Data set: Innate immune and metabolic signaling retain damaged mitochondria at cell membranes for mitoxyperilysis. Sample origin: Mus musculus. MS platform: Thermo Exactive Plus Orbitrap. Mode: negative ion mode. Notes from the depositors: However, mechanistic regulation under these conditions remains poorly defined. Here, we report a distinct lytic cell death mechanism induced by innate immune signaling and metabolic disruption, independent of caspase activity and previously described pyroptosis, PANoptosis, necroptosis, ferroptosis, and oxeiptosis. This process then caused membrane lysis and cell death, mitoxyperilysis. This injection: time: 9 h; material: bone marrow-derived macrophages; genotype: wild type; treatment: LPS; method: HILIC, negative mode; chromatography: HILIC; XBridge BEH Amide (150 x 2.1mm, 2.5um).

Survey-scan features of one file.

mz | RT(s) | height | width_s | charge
230.9968 | 472 | 5.1e4 | 14 | -
366.0053 | 472 | 4.7e4 | 22 | -
341.1968 | 472 | 4.0e4 | 31 | -
196.0283 | 475 | 2.9e5 | 26 | -
129.0032 | 475 | 1.5e5 | 22 | -
85.0206 | 475 | 1.4e5 | 19 | -
211.0223 | 475 | 8.2e4 | 34 | -
178.0178 | 475 | 7.0e4 | 34 | -
204.0299 | 475 | 4.6e4 | 14 | -
155.0016 | 475 | 4.2e4 | 27 | -
213.9967 | 477 | 9.1e5 | 98 | -
117.9287 | 477 | 3.1e5 | 70 | -
85.0498 | 477 | 1.5e5 | 17 | -
183.1025 | 477 | 8.9e4 | 19 | -
98.0247 | 477 | 8.4e4 | 24 | -
96.9600 | 477 | 8.4e4 | 31 | -
126.9052 | 477 | 7.5e4 | 27 | -
80.9649 | 477 | 7.3e4 | 48 | -
139.9989 | 477 | 6.9e4 | 36 | -
124.9882 | 477 | 6.0e4 | 12 | -
217.1080 | 477 | 5.9e4 | 7 | -
248.0796 | 477 | 5.7e4 | 22 | -
99.9257 | 477 | 5.0e4 | 10 | -
123.9752 | 477 | 4.4e4 | 24 | -
61.0175 | 477 | 4.3e4 | 36 | -
161.0091 | 477 | 4.3e4 | 29 | -
251.0955 | 477 | 3.9e4 | 10 | -
356.0479 | 480 | 2.1e5 | 36 | -
129.0336 | 480 | 1.5e5 | 17 | -
127.8973 | 480 | 1.1e5 | 34 | -
358.2420 | 480 | 9.8e4 | 7 | -
141.9239 | 480 | 9.7e4 | 26 | -
506.0602 | 480 | 9.5e4 | 26 | -
157.0868 | 480 | 8.5e4 | 22 | -
60.0166 | 480 | 7.5e4 | 48 | -
88.0038 | 480 | 6.3e4 | 31 | -
75.0084 | 480 | 6.0e4 | 26 | -
60.2281 | 480 | 5.8e4 | 17 | -
226.9502 | 480 | 5.7e4 | 7 | -
213.0556 | 480 | 5.6e4 | 14 | -
75.8098 | 480 | 5.2e4 | 12 | -
89.0242 | 482 | 3.6e5 | 34 | -
125.8991 | 482 | 2.2e5 | 69 | -
729.0894 | 482 | 1.2e5 | 29 | -
527.0390 | 482 | 8.0e4 | 12 | -
94.9949 | 482 | 7.6e4 | 22 | -
116.9725 | 482 | 6.8e4 | 12 | -
307.0972 | 482 | 6.7e4 | 22 | -
375.0304 | 482 | 6.6e4 | 29 | -
297.1528 | 482 | 6.6e4 | 10 | -
159.0298 | 482 | 5.8e4 | 22 | -
173.9947 | 482 | 5.1e4 | 19 | -
131.0713 | 482 | 5.1e4 | 29 | -
414.0078 | 482 | 4.9e4 | 17 | -
452.9735 | 482 | 4.7e4 | 19 | -
129.0561 | 484 | 6.8e5 | 12 | -
177.0323 | 484 | 3.4e5 | 12 | -
179.0294 | 484 | 1.0e5 | 10 | -
355.0446 | 487 | 9.8e5 | 34 | -
411.0074 | 487 | 5.2e5 | 19 | 1
355.0555 | 487 | 3.9e5 | 34 | -
85.0213 | 487 | 2.0e5 | 24 | -
128.9804 | 487 | 1.8e5 | 29 | -
99.0451 | 487 | 1.5e5 | 34 | -
136.8627 | 487 | 1.0e5 | 10 | -
113.0243 | 487 | 6.1e4 | 26 | -
144.0453 | 487 | 5.5e4 | 31 | -
128.8260 | 487 | 4.5e4 | 17 | -
85.0085 | 489 | 1.8e5 | 24 | -
174.0194 | 489 | 6.1e4 | 10 | -
747.5200 | 492 | 7.0e5 | 12 | 1
160.0403 | 492 | 1.6e5 | 36 | -
71.0134 | 492 | 1.0e5 | 31 | -
71.0498 | 492 | 1.0e5 | 22 | -
775.5523 | 492 | 9.9e4 | 17 | -
274.9840 | 492 | 7.5e4 | 14 | -
774.5402 | 492 | 7.1e4 | 14 | -
85.0069 | 492 | 6.2e4 | 12 | -
121.0294 | 494 | 5.2e5 | 17 | -
129.0038 | 494 | 2.4e5 | 22 | -
85.0198 | 494 | 2.2e5 | 10 | -
721.5044 | 494 | 1.9e5 | 19 | -
215.0512 | 494 | 1.8e5 | 50 | -
129.0486 | 494 | 1.2e5 | 14 | -
233.0275 | 494 | 1.1e5 | 26 | -
165.0192 | 494 | 1.1e5 | 31 | -
79.9570 | 494 | 9.4e4 | 19 | -
85.0130 | 494 | 8.8e4 | 26 | -
75.8097 | 494 | 8.6e4 | 17 | -
158.8710 | 494 | 8.3e4 | 10 | -
134.8659 | 496 | 1.9e5 | 12 | -
114.9341 | 496 | 9.4e4 | 70 | -
300.0393 | 499 | 4.3e4 | 36 | -
215.0003 | 499 | 4.1e4 | 36 | -
227.1285 | 499 | 4.0e4 | 19 | -
85.0367 | 501 | 2.3e5 | 14 | -
136.8629 | 501 | 1.4e5 | 19 | -
370.2783 | 501 | 9.9e4 | 43 | -
231.1234 | 501 | 4.5e4 | 14 | -
241.0302 | 501 | 4.2e4 | 14 | -
114.9363 | 504 | 1.2e5 | 21 | -
85.0166 | 504 | 1.1e5 | 31 | -
125.9290 | 504 | 1.0e5 | 48 | -
426.3410 | 504 | 9.5e4 | 24 | -
462.3172 | 504 | 7.1e4 | 14 | -
85.0496 | 506 | 3.4e5 | 7 | -
197.8076 | 506 | 3.2e5 | 17 | -
195.8107 | 506 | 1.7e5 | 17 | -
129.0606 | 506 | 1.5e5 | 19 | -
75.8098 | 506 | 1.4e5 | 14 | -
169.8336 | 506 | 1.2e5 | 14 | -
137.8917 | 506 | 1.0e5 | 22 | -
128.9769 | 506 | 1.0e5 | 12 | -
226.9499 | 506 | 4.8e4 | 14 | -
85.0204 | 508 | 5.2e5 | 19 | -
129.0031 | 508 | 5.0e5 | 17 | -
128.9890 | 508 | 1.7e5 | 14 | -
85.0129 | 508 | 1.5e5 | 21 | -
268.9366 | 508 | 1.4e5 | 24 | -
600.2254 | 508 | 1.2e5 | 28 | -
128.9804 | 511 | 5.4e5 | 19 | -
129.0578 | 511 | 4.5e5 | 31 | -
85.0499 | 511 | 4.4e5 | 24 | -
125.9003 | 511 | 3.4e5 | 79 | -
87.0448 | 511 | 3.2e5 | 19 | -
128.9779 | 511 | 1.8e5 | 28 | -
85.0450 | 511 | 1.7e5 | 14 | -
129.0508 | 511 | 1.4e5 | 36 | -
85.0459 | 511 | 1.4e5 | 43 | -
60.2281 | 511 | 1.1e5 | 19 | -
85.0430 | 511 | 1.0e5 | 19 | -
176.0384 | 513 | 3.2e5 | 26 | -
112.1123 | 513 | 8.0e4 | 50 | -
347.7187 | 513 | 6.5e4 | 43 | -
128.9806 | 515 | 4.3e5 | 26 | -
145.0141 | 515 | 2.3e5 | 24 | -
340.9835 | 515 | 1.9e5 | 52 | -
229.9443 | 515 | 1.5e5 | 12 | -
128.8262 | 515 | 1.2e5 | 24 | -
85.0458 | 518 | 2.3e5 | 21 | -
266.9181 | 518 | 2.2e5 | 43 | -
129.0497 | 518 | 2.2e5 | 21 | -
85.0133 | 518 | 1.9e5 | 28 | -
85.0394 | 518 | 1.8e5 | 26 | -
128.9901 | 518 | 1.8e5 | 17 | -
244.9361 | 518 | 1.8e5 | 50 | -
297.0016 | 518 | 1.7e5 | 36 | -
129.2125 | 518 | 9.5e4 | 57 | -
85.1326 | 518 | 8.9e4 | 24 | -
210.9568 | 520 | 3.2e5 | 38 | -
85.0179 | 520 | 1.9e5 | 12 | -
128.9973 | 520 | 1.9e5 | 28 | -
85.0398 | 520 | 1.8e5 | 26 | -
85.0074 | 520 | 1.6e5 | 12 | -
85.0123 | 520 | 1.3e5 | 21 | -
85.0139 | 520 | 9.3e4 | 48 | -
347.7140 | 520 | 5.0e4 | 17 | -
319.0756 | 522 | 3.5e5 | 7 | -
128.9993 | 522 | 1.9e5 | 26 | -
60.2281 | 522 | 1.2e5 | 29 | -
91.6328 | 522 | 1.1e5 | 26 | -
182.4395 | 522 | 1.1e5 | 36 | -
128.9878 | 522 | 9.6e4 | 72 | -
261.0071 | 522 | 5.4e4 | 14 | -
235.9784 | 522 | 4.6e4 | 17 | -
112.1132 | 522 | 4.4e4 | 55 | -
94.9807 | 525 | 7.8e5 | 19 | -
338.9863 | 525 | 5.7e5 | 76 | -
85.0372 | 525 | 5.5e5 | 26 | -
85.0183 | 525 | 1.9e5 | 14 | -
85.0187 | 525 | 1.7e5 | 50 | -
251.0926 | 525 | 6.3e4 | 14 | -
173.1181 | 525 | 5.8e4 | 12 | -
202.1083 | 527 | 1.0e6 | 14 | 1
85.0501 | 527 | 2.3e5 | 9 | -
433.0360 | 527 | 1.6e5 | 33 | -
96.9221 | 530 | 4.8e5 | 14 | -
258.1529 | 530 | 2.1e5 | 14 | -
128.9981 | 530 | 1.7e5 | 36 | -
128.9908 | 530 | 1.6e5 | 19 | -
300.0391 | 530 | 1.3e5 | 24 | -
84.9880 | 530 | 6.5e4 | 55 | -
85.0207 | 532 | 4.7e5 | 31 | -
301.1654 | 532 | 3.6e5 | 14 | -
238.0307 | 532 | 1.7e5 | 14 | -
167.8366 | 532 | 1.6e5 | 45 | -
169.8337 | 532 | 1.2e5 | 45 | -
858.5261 | 532 | 1.1e5 | 17 | -
85.0146 | 532 | 1.0e5 | 21 | -
860.5418 | 532 | 9.6e4 | 43 | -
233.0275 | 532 | 8.1e4 | 14 | -
129.0438 | 532 | 7.9e4 | 19 | -
113.0243 | 532 | 3.9e4 | 19 | -
129.0350 | 534 | 6.8e5 | 17 | -
85.0378 | 534 | 6.3e5 | 17 | -
85.0212 | 534 | 5.6e5 | 31 | -
85.0086 | 534 | 5.2e5 | 21 | -
85.0501 | 534 | 4.1e5 | 9 | -
111.0087 | 534 | 3.5e5 | 50 | -
136.8630 | 534 | 2.9e5 | 21 | -
129.0009 | 534 | 1.9e5 | 31 | -
129.0397 | 534 | 1.9e5 | 38 | -
244.1372 | 534 | 1.5e5 | 26 | -
145.0870 | 534 | 1.2e5 | 9 | -
84.9260 | 534 | 9.2e4 | 17 | -
129.0038 | 537 | 5.8e5 | 40 | -
128.9807 | 537 | 5.2e5 | 14 | -
115.0036 | 537 | 3.7e5 | 84 | -
129.0021 | 537 | 3.2e5 | 24 | -
85.0198 | 537 | 3.1e5 | 12 | -
87.0358 | 537 | 3.1e5 | 14 | -
132.0266 | 537 | 3.0e5 | 43 | -
129.0584 | 537 | 2.8e5 | 26 | -
129.0407 | 537 | 2.5e5 | 31 | -
129.0600 | 537 | 2.4e5 | 26 | -
170.0458 | 537 | 2.3e5 | 40 | -
85.0506 | 537 | 2.3e5 | 12 | -
125.0246 | 537 | 2.2e5 | 19 | -
85.0405 | 537 | 2.2e5 | 33 | -
85.0194 | 537 | 2.1e5 | 17 | -
218.6325 | 537 | 2.0e5 | 48 | -
75.8098 | 537 | 1.8e5 | 31 | -
85.0445 | 537 | 1.7e5 | 19 | -
129.0453 | 537 | 1.6e5 | 17 | -
85.0428 | 537 | 1.3e5 | 14 | -
128.9930 | 537 | 1.2e5 | 43 | -
716.5260 | 537 | 8.5e4 | 24 | -
289.8605 | 537 | 6.7e4 | 14 | -
85.0706 | 537 | 5.7e4 | 43 | -
114.9362 | 537 | 5.0e4 | 19 | -
74.0325 | 537 | 4.5e4 | 17 | -
283.2641 | 537 | 4.4e4 | 14 | -
197.8077 | 539 | 7.1e5 | 24 | -
195.8107 | 539 | 5.0e5 | 26 | -
199.8049 | 539 | 3.9e5 | 12 | -
85.0080 | 539 | 3.9e5 | 12 | -
85.0508 | 539 | 1.7e5 | 14 | -
99.0087 | 539 | 1.6e5 | 10 | -
85.0517 | 539 | 1.3e5 | 12 | -
137.8918 | 539 | 1.2e5 | 12 | -
291.8575 | 539 | 5.5e4 | 12 | -
80.9165 | 542 | 3.3e5 | 14 | -
166.0178 | 542 | 3.2e5 | 10 | -
78.9186 | 542 | 2.9e5 | 10 | -
136.9913 | 542 | 1.3e5 | 31 | -
85.0408 | 542 | 1.1e5 | 24 | -
174.9872 | 542 | 7.5e4 | 19 | -
201.8019 | 542 | 7.1e4 | 17 | -
734.5363 | 544 | 9.3e5 | 14 | 1
208.9596 | 544 | 7.0e5 | 88 | 1
248.0960 | 544 | 1.1e5 | 14 | -
246.9334 | 544 | 1.0e5 | 26 | -
72.9928 | 544 | 8.6e4 | 17 | -
266.8035 | 546 | 2.5e5 | 29 | -
119.9469 | 546 | 1.9e5 | 19 | -
268.9152 | 546 | 1.7e5 | 26 | -
103.0400 | 546 | 1.1e5 | 38 | -
479.1476 | 546 | 6.8e4 | 12 | -
141.9237 | 546 | 6.7e4 | 12 | -
208.8450 | 549 | 1.4e5 | 31 | -
212.8392 | 549 | 1.2e5 | 14 | -
339.9897 | 549 | 8.0e4 | 24 | -
326.8740 | 549 | 7.8e4 | 19 | -
245.1026 | 549 | 5.9e4 | 12 | -
200.9862 | 549 | 5.8e4 | 12 | -
671.4665 | 549 | 5.1e4 | 34 | -
449.1732 | 549 | 4.8e4 | 14 | -
277.0069 | 549 | 4.5e4 | 17 | -
96.9220 | 551 | 9.7e5 | 14 | -
150.8865 | 551 | 4.3e5 | 24 | -
152.8836 | 551 | 3.9e5 | 22 | -
270.7975 | 551 | 2.7e5 | 19 | -
210.8421 | 551 | 2.5e5 | 22 | -
154.8807 | 551 | 1.6e5 | 10 | -
398.1042 | 551 | 1.0e5 | 29 | -
406.1981 | 551 | 1.0e5 | 17 | -
326.7595 | 551 | 9.3e4 | 14 | -
410.1521 | 551 | 8.9e4 | 22 | -
72.9427 | 551 | 8.8e4 | 14 | -
137.0243 | 551 | 8.5e4 | 24 | -
293.0543 | 551 | 8.2e4 | 17 | -
442.1748 | 551 | 7.7e4 | 10 | -
219.8550 | 551 | 7.6e4 | 22 | -
196.0286 | 551 | 7.5e4 | 10 | -
374.1753 | 551 | 7.2e4 | 14 | -
70.9457 | 551 | 6.7e4 | 12 | -
818.6308 | 551 | 6.7e4 | 14 | 1
237.0911 | 551 | 6.3e4 | 12 | -
740.5018 | 551 | 5.6e4 | 12 | -
340.0801 | 551 | 5.0e4 | 19 | -
300.0674 | 551 | 4.2e4 | 14 | -
166.0508 | 554 | 5.3e5 | 41 | 1
166.0178 | 554 | 4.7e5 | 12 | -
268.8005 | 554 | 4.5e5 | 19 | -
138.0561 | 554 | 1.6e5 | 31 | -
228.0431 | 554 | 1.3e5 | 17 | -
202.0276 | 554 | 8.0e4 | 14 | -
324.8769 | 554 | 6.5e4 | 14 | -
288.0723 | 554 | 5.2e4 | 19 | -
342.0775 | 554 | 4.9e4 | 10 | -
885.5542 | 556 | 8.4e5 | 24 | 1
220.0646 | 556 | 7.1e5 | 12 | 1
136.8631 | 556 | 2.7e5 | 24 | -
275.1035 | 556 | 1.6e5 | 12 | -
230.9498 | 556 | 1.1e5 | 14 | -
647.4669 | 556 | 1.1e5 | 38 | -
619.4361 | 556 | 8.8e4 | 29 | -
321.0911 | 556 | 7.7e4 | 14 | -
270.0077 | 556 | 7.5e4 | 17 | -
881.5224 | 556 | 5.8e4 | 21 | -
700.5308 | 556 | 5.4e4 | 17 | -
74.0060 | 556 | 5.3e4 | 14 | -
173.0042 | 556 | 5.2e4 | 14 | -
871.5386 | 556 | 5.1e4 | 17 | -
404.1861 | 556 | 5.0e4 | 10 | -
161.0090 | 556 | 4.9e4 | 31 | -
773.5367 | 556 | 4.7e4 | 19 | -
369.0680 | 558 | 9.3e5 | 14 | 1
857.5230 | 558 | 5.3e5 | 19 | 1
887.5701 | 558 | 4.6e5 | 26 | 1
883.5382 | 558 | 3.2e5 | 21 | 1
128.9806 | 558 | 3.1e5 | 17 | -
201.1131 | 558 | 2.6e5 | 14 | -
128.9992 | 558 | 1.1e5 | 24 | -
382.9503 | 558 | 8.9e4 | 21 | -
130.9569 | 558 | 8.6e4 | 33 | -
139.9988 | 558 | 4.6e4 | 29 | -
85.0375 | 561 | 3.1e5 | 19 | -
129.0348 | 561 | 2.9e5 | 19 | -
391.0498 | 561 | 2.5e5 | 14 | -
129.0025 | 561 | 1.9e5 | 10 | -
71.0134 | 561 | 1.5e5 | 14 | -
597.3045 | 561 | 1.5e5 | 12 | -
85.0501 | 561 | 1.2e5 | 34 | -
782.5010 | 561 | 1.1e5 | 19 | -
85.0177 | 561 | 1.1e5 | 17 | -
396.0869 | 561 | 9.8e4 | 12 | -
74.0325 | 561 | 9.0e4 | 10 | -
229.9445 | 561 | 9.0e4 | 17 | -
360.9683 | 561 | 8.6e4 | 26 | -
103.0036 | 561 | 8.2e4 | 14 | -
153.9815 | 561 | 7.8e4 | 31 | -
60.2281 | 561 | 7.4e4 | 19 | -
476.9995 | 561 | 6.5e4 | 19 | -
171.0598 | 561 | 4.0e4 | 10 | -
393.0468 | 561 | 3.9e4 | 10 | -
324.9916 | 563 | 5.6e5 | 31 | 1
303.0095 | 563 | 5.0e5 | 14 | -
485.0995 | 563 | 4.7e5 | 12 | -
87.0448 | 563 | 4.4e5 | 53 | -
433.0360 | 563 | 4.2e5 | 12 | -
101.0243 | 563 | 3.2e5 | 58 | -
85.0209 | 563 | 2.3e5 | 10 | -
129.0357 | 563 | 2.1e5 | 19 | -
85.0212 | 563 | 2.1e5 | 22 | -
187.0974 | 563 | 1.9e5 | 33 | -
151.0011 | 563 | 1.6e5 | 17 | -
211.0221 | 563 | 1.6e5 | 10 | -
172.0979 | 563 | 1.4e5 | 17 | -
148.0333 | 563 | 1.3e5 | 12 | -
283.0432 | 563 | 1.3e5 | 17 | -
85.0505 | 563 | 1.2e5 | 36 | -
155.0016 | 563 | 1.2e5 | 12 | -
673.4842 | 563 | 1.2e5 | 58 | -
157.0506 | 563 | 1.1e5 | 10 | -
96.9601 | 563 | 1.0e5 | 19 | -
255.0874 | 563 | 9.9e4 | 14 | -
118.9268 | 563 | 9.6e4 | 10 | -
821.5578 | 563 | 9.2e4 | 14 | -
297.0018 | 563 | 8.8e4 | 14 | -
211.0610 | 563 | 8.7e4 | 21 | -
72.9927 | 563 | 8.7e4 | 17 | -
463.2644 | 563 | 7.1e4 | 10 | -
648.4704 | 563 | 4.4e4 | 43 | -
875.5695 | 563 | 4.4e4 | 24 | -
873.5530 | 563 | 4.3e4 | 24 | -
599.3200 | 563 | 4.0e4 | 22 | -
248.0796 | 565 | 1.1e6 | 12 | 2
859.5391 | 565 | 6.3e5 | 22 | 1
810.5324 | 565 | 3.5e5 | 55 | 1
129.0038 | 565 | 3.1e5 | 10 | -
85.0207 | 565 | 3.0e5 | 12 | -
85.0497 | 565 | 2.5e5 | 10 | -
85.0379 | 565 | 2.1e5 | 24 | -
85.0092 | 565 | 1.7e5 | 17 | -
301.1208 | 565 | 1.5e5 | 62 | -
116.9725 | 565 | 1.5e5 | 70 | -
283.0315 | 565 | 1.4e5 | 14 | -
114.9341 | 565 | 1.2e5 | 12 | -
88.0038 | 565 | 1.2e5 | 22 | -
293.0962 | 565 | 1.0e5 | 7 | -
249.0777 | 565 | 9.0e4 | 12 | -
123.0121 | 565 | 8.8e4 | 19 | -
889.5792 | 565 | 8.8e4 | 14 | -
269.0276 | 565 | 7.2e4 | 38 | -
131.0712 | 568 | 3.9e5 | 17 | -
847.5387 | 568 | 1.8e5 | 22 | 1
145.0506 | 568 | 1.5e5 | 14 | -
497.1672 | 568 | 6.5e4 | 12 | -
135.9451 | 568 | 6.1e4 | 31 | -
